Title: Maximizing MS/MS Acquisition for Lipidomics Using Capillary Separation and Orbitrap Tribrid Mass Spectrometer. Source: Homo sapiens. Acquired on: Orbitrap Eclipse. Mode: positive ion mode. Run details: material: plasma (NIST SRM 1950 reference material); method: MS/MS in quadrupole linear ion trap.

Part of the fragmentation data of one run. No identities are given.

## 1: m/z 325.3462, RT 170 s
57.076 ... 77; 69.014 ... 100; 71.092 ... 61; 80.944 ... 38; 83.043 ... 65; 85.000 ... 78; 97.099 ... 59; 109.020 ... 39; 111.021 ... 32; 157.041 ... 33; 163.085 ... 39; 187.139 ... 31; 223.196 ... 35; 265.108 ... 41

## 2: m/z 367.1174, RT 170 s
56.926 ... 3; 58.932 ... 18; 71.085 ... 7; 86.903 ... 8; 101.072 ... 100; 193.116 ... 4; 227.147 ... 7; 244.066 ... 7; 245.044 ... 10; 275.029 ... 5; 309.808 ... 3; 330.013 ... 4; 350.191 ... 3; 351.286 ... 4

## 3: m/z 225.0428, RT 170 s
55.002 ... 100; 56.918 ... 3; 68.978 ... 2; 73.006 ... 17; 83.077 ... 47; 109.127 ... 2; 121.116 ... 2; 208.926 ... 3; 209.233 ... 2

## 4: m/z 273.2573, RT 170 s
56.998 ... 56; 69.069 ... 48; 82.980 ... 28; 85.039 ... 27; 109.114 ... 34; 129.085 ... 33; 175.214 ... 35; 176.956 ... 33; 197.038 ... 38; 214.871 ... 32; 218.844 ... 39; 227.060 ... 52; 231.166 ... 26; 255.168 ... 100

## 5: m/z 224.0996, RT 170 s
58.921 ... 17; 72.939 ... 25; 92.120 ... 20; 93.061 ... 17; 96.056 ... 14; 100.063 ... 15; 148.946 ... 61; 149.941 ... 100; 155.819 ... 16; 168.105 ... 13; 177.955 ... 21; 191.964 ... 14; 196.121 ... 20; 206.223 ... 15

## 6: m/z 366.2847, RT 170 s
56.895 ... 49; 58.981 ... 52; 68.926 ... 11; 70.952 ... 12; 84.991 ... 30; 109.006 ... 13; 111.134 ... 15; 125.117 ... 17; 155.000 ... 15; 226.096 ... 75; 237.206 ... 17; 243.815 ... 66; 244.181 ... 100; 349.358 ... 10

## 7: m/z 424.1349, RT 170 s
99.040 ... 100; 100.036 ... 47; 121.098 ... 41; 203.065 ... 62; 210.124 ... 31; 219.217 ... 35; 233.169 ... 42; 282.140 ... 53; 303.256 ... 28; 307.098 ... 30; 339.151 ... 42; 360.961 ... 55; 367.431 ... 33; 407.330 ... 82

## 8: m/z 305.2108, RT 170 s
55.004 ... 5; 69.032 ... 4; 95.050 ... 10; 109.027 ... 8; 111.060 ... 7; 111.950 ... 13; 113.021 ... 5; 123.114 ... 6; 149.074 ... 4; 159.018 ... 5; 163.969 ... 100; 259.050 ... 7; 269.100 ... 5; 287.197 ... 10

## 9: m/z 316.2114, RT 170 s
54.948 ... 57; 56.916 ... 38; 81.004 ... 18; 91.979 ... 25; 95.065 ... 19; 96.983 ... 21; 135.027 ... 23; 139.036 ... 28; 150.944 ... 19; 204.055 ... 20; 227.077 ... 29; 259.984 ... 31; 299.008 ... 15; 316.214 ... 100

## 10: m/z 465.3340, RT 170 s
72.951 ... 16; 74.964 ... 19; 90.970 ... 24; 171.063 ... 13; 224.040 ... 21; 246.987 ... 13; 251.227 ... 16; 344.160 ... 17; 360.974 ... 100; 362.054 ... 69; 422.838 ... 23; 432.089 ... 61; 434.826 ... 18; 465.338 ... 84

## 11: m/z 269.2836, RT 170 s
54.954 ... 32; 56.992 ... 4; 68.972 ... 3; 83.030 ... 3; 99.021 ... 100

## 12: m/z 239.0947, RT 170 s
44.935 ... 18; 56.958 ... 17; 69.014 ... 13; 72.988 ... 39; 89.013 ... 31; 90.976 ... 54; 92.027 ... 13; 96.037 ... 13; 102.917 ... 34; 123.999 ... 23; 149.966 ... 16; 158.008 ... 26; 211.181 ... 17; 222.074 ... 100

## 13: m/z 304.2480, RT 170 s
54.952 ... 5; 68.982 ... 39; 70.957 ... 4; 80.920 ... 6; 87.034 ... 3; 87.964 ... 3; 98.945 ... 21; 111.084 ... 100; 113.003 ... 12; 157.957 ... 3; 199.212 ... 4; 215.079 ... 5; 233.157 ... 3; 287.086 ... 4

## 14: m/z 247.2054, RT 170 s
57.023 ... 31; 68.919 ... 48; 95.117 ... 41; 99.970 ... 37; 121.145 ... 51; 131.066 ... 33; 135.127 ... 37; 163.125 ... 31; 177.003 ... 52; 187.194 ... 45; 191.025 ... 31; 218.814 ... 37; 224.081 ... 100; 228.983 ... 62

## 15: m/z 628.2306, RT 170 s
169.000 ... 29; 221.123 ... 54; 222.058 ... 31; 223.025 ... 100; 225.017 ... 30; 226.274 ... 32; 227.107 ... 63; 239.153 ... 34; 240.137 ... 48; 241.073 ... 80; 297.044 ... 37; 301.908 ... 32; 355.025 ... 60; 371.211 ... 34

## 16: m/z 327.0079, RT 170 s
56.931 ... 15; 68.888 ... 4; 72.982 ... 9; 85.085 ... 5; 94.933 ... 5; 98.947 ... 34; 110.959 ... 5; 153.024 ... 6; 154.131 ... 8; 221.146 ... 82; 225.020 ... 42; 233.065 ... 6; 239.082 ... 100; 242.859 ... 6

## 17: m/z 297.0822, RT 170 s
54.980 ... 56; 57.036 ... 52; 58.968 ... 25; 72.948 ... 26; 91.102 ... 26; 99.088 ... 39; 133.073 ... 14; 225.788 ... 19; 226.134 ... 42; 227.036 ... 46; 228.020 ... 100; 262.196 ... 19; 282.198 ... 18; 283.995 ... 38

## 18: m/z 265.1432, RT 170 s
56.938 ... 100; 98.975 ... 51; 107.106 ... 75; 109.095 ... 58; 111.030 ... 65; 121.115 ... 67; 123.018 ... 88; 135.000 ... 60; 147.110 ... 51; 176.984 ... 89; 189.110 ... 56; 191.122 ... 70; 209.124 ... 92; 223.006 ... 68

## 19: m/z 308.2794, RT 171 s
56.976 ... 11; 58.910 ... 100; 81.009 ... 3; 97.028 ... 4; 109.087 ... 2; 110.934 ... 2; 115.029 ... 2; 117.092 ... 7; 121.002 ... 2; 122.062 ... 4; 123.029 ... 19; 209.153 ... 3; 291.131 ... 8; 292.023 ... 3

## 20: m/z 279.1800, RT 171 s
56.958 ... 19; 58.891 ... 9; 59.933 ... 5; 86.909 ... 4; 122.987 ... 2; 148.968 ... 100; 149.989 ... 75; 157.865 ... 2; 162.995 ... 3; 165.030 ... 3; 207.010 ... 13; 208.957 ... 3; 221.162 ... 4; 235.226 ... 2

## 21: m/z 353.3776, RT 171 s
56.949 ... 34; 68.978 ... 20; 71.000 ... 27; 99.059 ... 100; 100.107 ... 49; 100.946 ... 13; 109.106 ... 12; 111.009 ... 16; 122.966 ... 12; 229.941 ... 21; 230.242 ... 21; 283.096 ... 12; 306.813 ... 14; 334.997 ... 21

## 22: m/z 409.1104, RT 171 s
86.939 ... 9; 96.973 ... 12; 101.046 ... 9; 114.971 ... 8; 179.966 ... 10; 210.831 ... 7; 225.191 ... 12; 228.914 ... 100; 229.997 ... 62; 246.912 ... 9; 268.726 ... 8; 271.035 ... 19; 272.042 ... 72; 309.782 ... 9

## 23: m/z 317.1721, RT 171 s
54.918 ... 54; 57.018 ... 100; 84.903 ... 65; 86.060 ... 45; 119.101 ... 42; 120.995 ... 44; 129.061 ... 49; 153.183 ... 85; 204.940 ... 61; 227.804 ... 58; 242.896 ... 63; 245.837 ... 56; 271.078 ... 54; 299.094 ... 99

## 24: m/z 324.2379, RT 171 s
57.034 ... 50; 59.070 ... 67; 100.976 ... 62; 112.965 ... 43; 115.060 ... 100; 123.086 ... 24; 125.952 ... 23; 182.921 ... 34; 211.941 ... 30; 240.065 ... 29; 261.236 ... 24; 261.880 ... 25; 282.091 ... 31; 306.021 ... 38

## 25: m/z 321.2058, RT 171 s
95.099 ... 8; 99.043 ... 64; 109.058 ... 9; 120.976 ... 22; 122.983 ... 9; 131.051 ... 11; 133.042 ... 8; 203.133 ... 8; 211.200 ... 9; 219.020 ... 7; 227.226 ... 12; 302.911 ... 7; 303.363 ... 13; 321.210 ... 100

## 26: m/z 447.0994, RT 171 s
56.957 ... 14; 71.092 ... 22; 72.918 ... 25; 85.089 ... 19; 90.976 ... 23; 98.987 ... 58; 99.945 ... 12; 149.039 ... 100; 166.989 ... 19; 326.934 ... 14; 342.974 ... 20; 359.117 ... 20; 359.815 ... 12; 361.003 ... 84

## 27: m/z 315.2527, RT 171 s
54.974 ... 92; 57.018 ... 33; 70.977 ... 23; 82.048 ... 27; 90.977 ... 63; 91.979 ... 39; 93.099 ... 20; 121.060 ... 49; 139.102 ... 64; 148.968 ... 48; 185.141 ... 29; 203.153 ... 62; 225.120 ... 24; 226.111 ... 100

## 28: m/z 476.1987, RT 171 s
149.116 ... 45; 151.076 ... 47; 167.040 ... 30; 222.168 ... 43; 222.999 ... 53; 225.000 ... 44; 226.200 ... 35; 227.035 ... 92; 240.036 ... 63; 242.121 ... 38; 296.015 ... 46; 297.043 ... 35; 300.977 ... 65; 372.214 ... 100

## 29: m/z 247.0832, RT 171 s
68.999 ... 28; 80.935 ... 22; 83.034 ... 23; 99.950 ... 38; 114.977 ... 26; 121.085 ... 30; 123.064 ... 23; 134.896 ... 24; 148.967 ... 25; 163.063 ... 52; 173.048 ... 27; 205.129 ... 24; 223.955 ... 100; 229.062 ... 41

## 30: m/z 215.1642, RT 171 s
54.894 ... 30; 56.979 ... 19; 71.059 ... 16; 81.060 ... 24; 95.080 ... 17; 97.088 ... 19; 99.060 ... 15; 99.975 ... 51; 109.061 ... 18; 111.044 ... 17; 121.066 ... 100; 128.050 ... 30; 159.047 ... 28; 179.981 ... 32

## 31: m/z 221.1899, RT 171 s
57.042 ... 5; 73.025 ... 100; 74.998 ... 4; 77.055 ... 3; 91.050 ... 99; 95.029 ... 19; 105.040 ... 6; 109.030 ... 3; 136.981 ... 4; 143.026 ... 5; 160.992 ... 6; 175.090 ... 3; 179.085 ... 5; 207.028 ... 3

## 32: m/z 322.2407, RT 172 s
58.018 ... 20; 84.960 ... 18; 89.081 ... 23; 98.883 ... 17; 101.065 ... 20; 104.949 ... 17; 128.134 ... 19; 130.115 ... 32; 131.112 ... 39; 133.121 ... 38; 177.085 ... 31; 244.049 ... 40; 279.158 ... 18; 304.164 ... 100

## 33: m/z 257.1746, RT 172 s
54.950 ... 19; 56.972 ... 56; 69.053 ... 23; 70.974 ... 15; 80.996 ... 17; 82.993 ... 15; 95.107 ... 24; 108.143 ... 100; 121.999 ... 30; 133.102 ... 15; 136.080 ... 40; 141.972 ... 21; 145.039 ... 15; 211.200 ... 23

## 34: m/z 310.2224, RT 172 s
56.972 ... 10; 59.004 ... 41; 59.998 ... 12; 87.043 ... 7; 99.068 ... 5; 101.098 ... 100; 123.055 ... 4; 142.176 ... 4; 147.051 ... 4; 159.018 ... 4; 161.003 ... 4; 265.194 ... 14; 275.012 ... 4; 291.994 ... 5

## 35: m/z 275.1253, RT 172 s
71.076 ... 39; 85.020 ... 41; 95.029 ... 67; 105.036 ... 34; 109.009 ... 38; 134.967 ... 68; 145.033 ... 30; 148.984 ... 36; 159.115 ... 53; 173.123 ... 53; 189.010 ... 29; 217.046 ... 29; 219.039 ... 36; 257.084 ... 100

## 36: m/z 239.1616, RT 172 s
44.902 ... 16; 72.969 ... 46; 74.017 ... 18; 87.992 ... 13; 88.941 ... 23; 91.115 ... 32; 102.969 ... 14; 124.157 ... 22; 144.021 ... 12; 157.889 ... 31; 160.822 ... 14; 184.012 ... 14; 211.028 ... 13; 222.047 ... 100

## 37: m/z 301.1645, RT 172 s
54.901 ... 45; 99.064 ... 65; 112.981 ... 44; 126.034 ... 32; 133.055 ... 37; 163.180 ... 41; 211.025 ... 44; 215.038 ... 35; 216.011 ... 75; 242.042 ... 100; 254.869 ... 77; 259.893 ... 47; 273.034 ... 53; 282.994 ... 39

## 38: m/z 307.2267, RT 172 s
57.000 ... 13; 83.065 ... 9; 94.996 ... 7; 98.957 ... 17; 109.078 ... 8; 121.083 ... 100; 147.072 ... 7; 165.053 ... 6; 171.153 ... 7; 176.919 ... 7; 213.042 ... 35; 251.110 ... 7; 271.309 ... 11; 289.181 ... 19

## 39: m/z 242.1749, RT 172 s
55.018 ... 14; 57.013 ... 18; 85.977 ... 53; 88.073 ... 16; 114.019 ... 14; 126.067 ... 65; 129.996 ... 14; 157.925 ... 100; 159.893 ... 28; 167.986 ... 18; 176.051 ... 22; 198.127 ... 14; 213.911 ... 22; 216.073 ... 84

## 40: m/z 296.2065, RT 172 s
56.911 ... 8; 57.949 ... 4; 58.959 ... 9; 72.997 ... 24; 74.057 ... 10; 87.046 ... 16; 91.012 ... 26; 91.944 ... 14; 225.082 ... 53; 226.035 ... 100; 227.030 ... 9; 227.992 ... 16; 229.859 ... 5; 277.915 ... 3

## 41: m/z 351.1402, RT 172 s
56.940 ... 13; 58.964 ... 15; 71.004 ... 8; 99.125 ... 9; 101.016 ... 87; 143.101 ... 7; 171.042 ... 6; 193.068 ... 7; 227.913 ... 100; 231.155 ... 11; 273.286 ... 7; 277.121 ... 6; 295.299 ... 6; 333.146 ... 17

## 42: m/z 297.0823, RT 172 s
55.001 ... 41; 57.037 ... 59; 66.930 ... 17; 69.038 ... 21; 80.992 ... 16; 82.945 ... 35; 95.063 ... 45; 111.003 ... 17; 123.097 ... 16; 229.056 ... 19; 281.017 ... 100; 282.947 ... 52; 283.264 ... 27; 285.006 ... 26

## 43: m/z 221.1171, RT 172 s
73.000 ... 100; 74.042 ... 57; 87.102 ... 12; 91.078 ... 94; 92.068 ... 51; 95.101 ... 14; 95.971 ... 9; 105.042 ... 6; 138.118 ... 5; 140.048 ... 4; 179.921 ... 7; 203.977 ... 69; 208.194 ... 8; 216.895 ... 5

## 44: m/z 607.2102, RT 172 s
72.993 ... 17; 167.079 ... 21; 220.849 ... 18; 221.191 ... 24; 222.050 ... 23; 225.032 ... 37; 226.977 ... 20; 239.124 ... 100; 239.922 ... 42; 240.268 ... 21; 296.095 ... 15; 299.167 ... 17; 299.836 ... 19; 300.255 ... 16

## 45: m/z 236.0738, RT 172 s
45.032 ... 4; 55.959 ... 8; 57.010 ... 37; 57.988 ... 11; 76.931 ... 9; 95.126 ... 34; 104.016 ... 9; 105.042 ... 8; 133.122 ... 7; 140.998 ... 47; 179.153 ... 9; 180.135 ... 31; 218.946 ... 100; 220.218 ... 4

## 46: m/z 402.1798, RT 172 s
99.079 ... 100; 100.011 ... 34; 166.976 ... 18; 171.079 ... 23; 221.098 ... 18; 222.142 ... 30; 225.023 ... 46; 226.018 ... 60; 226.987 ... 13; 239.038 ... 39; 240.008 ... 35; 294.967 ... 12; 296.102 ... 47; 299.990 ... 16

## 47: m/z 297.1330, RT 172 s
54.923 ... 46; 68.974 ... 10; 72.974 ... 26; 75.088 ... 10; 81.016 ... 25; 90.948 ... 25; 93.071 ... 11; 97.048 ... 14; 225.037 ... 29; 226.082 ... 22; 227.041 ... 100; 228.962 ... 23; 280.992 ... 18; 282.892 ... 19

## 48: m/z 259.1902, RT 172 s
54.949 ... 39; 57.006 ... 31; 99.014 ... 28; 111.092 ... 40; 123.100 ... 32; 128.975 ... 48; 159.016 ... 100; 161.111 ... 31; 166.907 ... 31; 185.185 ... 35; 197.051 ... 32; 213.113 ... 30; 215.142 ... 100; 241.111 ... 28

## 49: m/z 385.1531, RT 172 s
73.020 ... 39; 91.046 ... 22; 148.957 ... 30; 161.873 ... 22; 169.012 ... 24; 221.059 ... 28; 223.011 ... 37; 224.990 ... 46; 226.976 ... 100; 239.008 ... 36; 240.966 ... 31; 245.959 ... 33; 298.976 ... 22; 301.137 ... 27

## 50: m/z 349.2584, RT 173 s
56.900 ... 37; 59.014 ... 9; 85.030 ... 7; 99.106 ... 13; 113.025 ... 7; 135.036 ... 9; 147.090 ... 100; 149.014 ... 32; 219.084 ... 7; 228.878 ... 15; 229.184 ... 20; 275.297 ... 10; 288.814 ... 7; 331.142 ... 18

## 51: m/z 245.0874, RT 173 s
54.974 ... 48; 83.062 ... 60; 84.054 ... 37; 99.016 ... 71; 121.157 ... 28; 144.957 ... 71; 160.869 ... 71; 162.856 ... 100; 187.168 ... 18; 203.964 ... 58; 216.987 ... 78; 219.142 ... 21; 222.016 ... 100; 227.089 ... 21

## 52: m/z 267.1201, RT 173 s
56.926 ... 100; 68.960 ... 31; 70.946 ... 50; 80.926 ... 45; 82.964 ... 27; 85.008 ... 45; 94.996 ... 81; 99.030 ... 75; 109.095 ... 50; 119.081 ... 50; 120.973 ... 34; 123.084 ... 34; 146.976 ... 41; 249.165 ... 75

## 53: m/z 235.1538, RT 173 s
56.980 ... 39; 95.032 ... 3; 101.079 ... 2; 105.109 ... 2; 107.102 ... 1; 109.024 ... 2; 123.035 ... 3; 133.059 ... 2; 147.098 ... 2; 177.133 ... 2; 179.125 ... 35; 217.256 ... 3; 218.135 ... 1; 235.151 ... 100

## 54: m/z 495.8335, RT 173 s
64.954 ... 19; 210.119 ... 20; 238.915 ... 22; 279.151 ... 20; 354.744 ... 15; 356.830 ... 24; 426.669 ... 16; 427.039 ... 21; 444.831 ... 18; 445.341 ... 16; 453.040 ... 27; 460.540 ... 27; 478.461 ... 100; 478.880 ... 24

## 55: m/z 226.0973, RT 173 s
54.993 ... 100; 69.043 ... 3; 72.980 ... 20; 83.059 ... 48; 95.007 ... 3; 106.991 ... 2; 109.052 ... 2; 121.074 ... 4; 123.113 ... 4; 209.155 ... 6

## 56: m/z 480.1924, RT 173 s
168.990 ... 38; 221.107 ... 32; 222.831 ... 50; 224.102 ... 27; 226.120 ... 27; 226.847 ... 27; 241.059 ... 100; 241.941 ... 29; 297.076 ... 38; 298.182 ... 29; 299.312 ... 37; 301.140 ... 34; 317.151 ... 25; 373.095 ... 71

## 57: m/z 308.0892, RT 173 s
56.954 ... 36; 58.902 ... 26; 73.023 ... 16; 89.023 ... 13; 90.897 ... 18; 97.027 ... 22; 101.026 ... 100; 115.102 ... 17; 120.060 ... 11; 122.024 ... 22; 129.072 ... 28; 133.062 ... 16; 249.075 ... 14; 291.115 ... 28

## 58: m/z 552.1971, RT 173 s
148.985 ... 25; 221.075 ... 63; 222.153 ... 23; 223.159 ... 53; 225.014 ... 44; 227.036 ... 34; 239.100 ... 100; 240.011 ... 42; 241.023 ... 58; 297.027 ... 40; 299.038 ... 25; 300.931 ... 19; 315.053 ... 19; 371.108 ... 45

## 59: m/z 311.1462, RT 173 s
69.060 ... 3; 71.074 ... 6; 72.999 ... 19; 85.007 ... 3; 90.994 ... 15; 149.009 ... 3; 209.028 ... 3; 221.051 ... 63; 223.107 ... 3; 225.019 ... 31; 226.935 ... 4; 239.017 ... 100; 265.112 ... 4; 293.113 ... 4

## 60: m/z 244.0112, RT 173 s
56.929 ... 24; 59.029 ... 26; 68.929 ... 31; 100.111 ... 32; 115.023 ... 50; 116.017 ... 21; 158.938 ... 24; 163.005 ... 43; 177.035 ... 21; 187.014 ... 21; 200.994 ... 28; 218.957 ... 41; 224.048 ... 100; 229.181 ... 28

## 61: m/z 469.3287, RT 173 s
143.022 ... 40; 210.066 ... 94; 225.925 ... 61; 243.926 ... 46; 331.911 ... 95; 337.363 ... 43; 343.149 ... 57; 388.232 ... 38; 391.249 ... 89; 404.079 ... 39; 404.824 ... 48; 425.196 ... 38; 428.822 ... 43; 451.290 ... 100

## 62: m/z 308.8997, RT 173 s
56.960 ... 11; 58.925 ... 100; 91.011 ... 5; 108.951 ... 4; 116.952 ... 4; 123.062 ... 31; 135.026 ... 3; 185.082 ... 4; 189.150 ... 4; 213.071 ... 5; 241.181 ... 4; 248.940 ... 4; 291.078 ... 11; 292.016 ... 4

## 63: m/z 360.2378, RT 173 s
88.030 ... 9; 99.026 ... 100; 100.100 ... 41; 101.048 ... 21; 105.023 ... 16; 115.103 ... 23; 122.999 ... 7; 141.990 ... 37; 163.056 ... 58; 227.017 ... 9; 269.093 ... 8; 270.990 ... 9; 271.319 ... 7; 325.231 ... 8

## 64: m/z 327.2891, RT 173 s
56.954 ... 5; 66.981 ... 5; 85.046 ... 5; 95.017 ... 7; 98.956 ... 100; 152.129 ... 10; 153.041 ... 18; 171.111 ... 6; 174.945 ... 14; 199.168 ... 4; 228.124 ... 9; 233.007 ... 30; 251.099 ... 11; 309.212 ... 7

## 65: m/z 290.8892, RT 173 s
56.910 ... 57; 58.980 ... 34; 89.033 ... 15; 105.047 ... 14; 121.030 ... 100; 142.974 ... 15; 156.925 ... 15; 175.003 ... 14; 196.912 ... 28; 218.926 ... 15; 231.003 ... 17; 233.148 ... 14; 273.039 ... 13; 290.885 ... 60

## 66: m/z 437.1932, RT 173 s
99.859 ... 83; 141.951 ... 83; 159.031 ... 70; 184.963 ... 83; 271.004 ... 80; 302.270 ... 96; 329.205 ... 55; 378.830 ... 58; 380.100 ... 55; 384.849 ... 55; 392.866 ... 100; 393.276 ... 52; 402.884 ... 53; 420.025 ... 83

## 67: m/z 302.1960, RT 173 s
56.952 ... 27; 99.023 ... 100; 99.989 ... 54; 107.038 ... 15; 134.951 ... 15; 142.000 ... 16; 163.100 ... 14; 205.125 ... 19; 212.918 ... 22; 213.983 ... 28; 215.094 ... 24; 241.061 ... 15; 256.980 ... 28; 285.103 ... 38

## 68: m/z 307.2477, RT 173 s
58.919 ... 14; 83.034 ... 8; 99.094 ... 20; 101.122 ... 11; 110.920 ... 11; 121.054 ... 100; 159.112 ... 9; 163.146 ... 12; 213.036 ... 43; 219.011 ... 9; 247.084 ... 8; 271.200 ... 9; 288.988 ... 11; 289.320 ... 12

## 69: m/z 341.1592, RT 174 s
54.956 ... 16; 72.942 ... 32; 74.894 ... 2; 81.019 ... 4; 99.069 ... 100; 225.089 ... 4; 269.144 ... 3; 325.005 ... 14

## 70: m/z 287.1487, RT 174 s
54.948 ... 17; 65.049 ... 10; 68.994 ... 23; 72.951 ... 20; 81.055 ... 16; 96.983 ... 12; 98.961 ... 100; 106.902 ... 11; 111.087 ... 25; 117.004 ... 9; 161.973 ... 20; 214.877 ... 9; 269.155 ... 16; 287.145 ... 41

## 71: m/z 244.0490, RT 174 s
54.991 ... 81; 72.987 ... 25; 83.040 ... 100; 84.966 ... 9; 102.902 ... 5; 111.978 ... 16; 129.967 ... 10; 131.926 ... 10; 157.909 ... 9; 159.950 ... 45; 162.059 ... 7; 188.039 ... 5; 215.984 ... 15; 234.069 ... 5

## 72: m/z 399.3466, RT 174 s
57.004 ... 45; 71.035 ... 24; 85.105 ... 21; 85.973 ... 19; 88.028 ... 41; 100.966 ... 29; 110.898 ... 16; 129.073 ... 39; 198.969 ... 59; 213.081 ... 24; 215.027 ... 50; 240.907 ... 25; 258.980 ... 100; 300.279 ... 29

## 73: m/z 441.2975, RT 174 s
99.065 ... 100; 315.200 ... 2; 352.137 ... 36; 441.302 ... 25

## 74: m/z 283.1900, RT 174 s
54.934 ... 11; 88.041 ... 40; 142.016 ... 100

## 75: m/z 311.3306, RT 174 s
56.923 ... 13; 68.991 ... 5; 72.943 ... 20; 83.018 ... 8; 84.912 ... 6; 91.030 ... 24; 95.053 ... 6; 109.051 ... 4; 221.035 ... 83; 223.122 ... 6; 225.038 ... 42; 227.176 ... 4; 239.034 ... 100; 293.124 ... 5

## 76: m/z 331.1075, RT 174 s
72.914 ... 6; 81.050 ... 5; 88.985 ... 4; 90.974 ... 7; 99.045 ... 100; 108.030 ... 27; 116.983 ... 6; 163.057 ... 4; 176.996 ... 5; 187.237 ... 4; 215.072 ... 4; 228.963 ... 11; 238.047 ... 5; 270.860 ... 12

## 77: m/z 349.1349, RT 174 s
56.912 ... 47; 85.058 ... 9; 99.087 ... 26; 107.030 ... 18; 124.971 ... 11; 135.129 ... 10; 147.046 ... 100; 149.062 ... 22; 157.080 ... 9; 227.191 ... 10; 228.796 ... 21; 229.135 ... 23; 270.979 ... 11; 331.294 ... 24

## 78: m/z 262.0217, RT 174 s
69.935 ... 12; 86.064 ... 11; 99.074 ... 100; 112.082 ... 12; 129.083 ... 11; 159.844 ... 25; 170.861 ... 17; 175.153 ... 11; 180.871 ... 18; 189.948 ... 17; 208.973 ... 16; 215.957 ... 17; 217.011 ... 14; 243.933 ... 32

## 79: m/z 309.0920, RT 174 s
55.061 ... 2; 56.944 ... 12; 58.999 ... 100; 82.969 ... 2; 101.017 ... 2; 117.070 ... 13; 123.010 ... 15; 150.807 ... 3; 161.137 ... 5; 163.032 ... 2; 212.991 ... 5; 225.125 ... 3; 244.994 ... 4; 291.102 ... 9

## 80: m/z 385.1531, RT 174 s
56.895 ... 12; 70.994 ... 13; 91.076 ... 14; 100.985 ... 21; 111.052 ... 44; 129.109 ... 100; 147.028 ... 53; 226.059 ... 14; 227.002 ... 17; 240.261 ... 9; 240.943 ... 9; 246.939 ... 14; 355.287 ... 17; 370.031 ... 10

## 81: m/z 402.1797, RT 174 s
56.951 ... 73; 71.053 ... 84; 149.040 ... 94; 166.889 ... 62; 223.075 ... 47; 225.926 ... 100; 227.120 ... 78; 228.167 ... 56; 239.971 ... 44; 242.157 ... 64; 297.991 ... 41; 298.305 ... 52; 299.981 ... 50; 369.262 ... 46

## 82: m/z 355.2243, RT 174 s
73.040 ... 65; 74.932 ... 3; 84.977 ... 3; 90.973 ... 57; 198.845 ... 2; 257.280 ... 3; 266.963 ... 2; 268.991 ... 12; 285.023 ... 100; 337.148 ... 3

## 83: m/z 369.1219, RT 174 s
73.036 ... 78; 73.983 ... 21; 91.113 ... 64; 101.061 ... 48; 111.088 ... 84; 112.065 ... 31; 129.054 ... 97; 129.961 ... 45; 147.026 ... 53; 285.065 ... 38; 286.026 ... 100; 301.985 ... 19; 355.848 ... 28; 356.164 ... 20

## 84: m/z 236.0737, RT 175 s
56.989 ... 74; 58.905 ... 81; 86.948 ... 41; 95.057 ... 40; 108.134 ... 37; 121.939 ... 72; 164.017 ... 83; 177.900 ... 24; 179.970 ... 31; 181.839 ... 75; 182.180 ... 77; 191.929 ... 24; 210.008 ... 100; 221.167 ... 31

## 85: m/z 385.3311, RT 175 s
72.972 ... 16; 90.999 ... 13; 99.047 ... 36; 149.007 ... 15; 159.933 ... 11; 166.997 ... 18; 215.850 ... 7; 221.033 ... 37; 225.047 ... 100; 227.023 ... 14; 238.996 ... 47; 243.980 ... 15; 295.157 ... 16; 299.006 ... 26

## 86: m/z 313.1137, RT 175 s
54.926 ... 67; 55.972 ... 30; 56.971 ... 40; 70.982 ... 32; 81.015 ... 43; 91.063 ... 100; 92.063 ... 36; 97.136 ... 24; 121.108 ... 55; 139.022 ... 73; 149.006 ... 48; 203.111 ... 69; 225.071 ... 33; 226.210 ... 98

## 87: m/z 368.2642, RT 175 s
73.041 ... 6; 91.030 ... 5; 101.081 ... 4; 148.991 ... 100; 166.050 ... 3; 166.925 ... 77; 224.997 ... 7; 281.080 ... 19; 283.034 ... 3; 299.059 ... 97; 327.130 ... 37

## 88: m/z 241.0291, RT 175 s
56.935 ... 23; 69.052 ... 18; 83.019 ... 31; 85.993 ... 26; 97.121 ... 17; 100.115 ... 14; 105.037 ... 14; 109.030 ... 20; 156.889 ... 31; 158.939 ... 14; 197.023 ... 100; 213.008 ... 33; 215.035 ... 18; 223.057 ... 22

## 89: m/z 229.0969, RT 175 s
54.977 ... 8; 56.936 ... 3; 69.018 ... 19; 73.011 ... 3; 83.028 ... 5; 88.081 ... 6; 95.075 ... 3; 97.029 ... 4; 100.080 ... 100; 107.998 ... 21; 109.032 ... 5; 115.007 ... 7; 142.101 ... 4; 150.897 ... 3

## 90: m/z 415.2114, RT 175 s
70.104 ... 3; 70.944 ... 3; 72.940 ... 5; 91.074 ... 9; 101.012 ... 3; 110.945 ... 5; 119.020 ... 100; 120.127 ... 46; 129.075 ... 6; 216.100 ... 4; 255.286 ... 3; 345.088 ... 7; 345.861 ... 13; 346.252 ... 4

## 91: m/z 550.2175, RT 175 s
148.962 ... 44; 221.002 ... 75; 222.082 ... 59; 223.946 ... 42; 225.025 ... 56; 226.171 ... 55; 239.032 ... 93; 240.058 ... 100; 241.051 ... 97; 242.131 ... 46; 297.152 ... 54; 301.116 ... 46; 356.943 ... 43; 372.013 ... 45
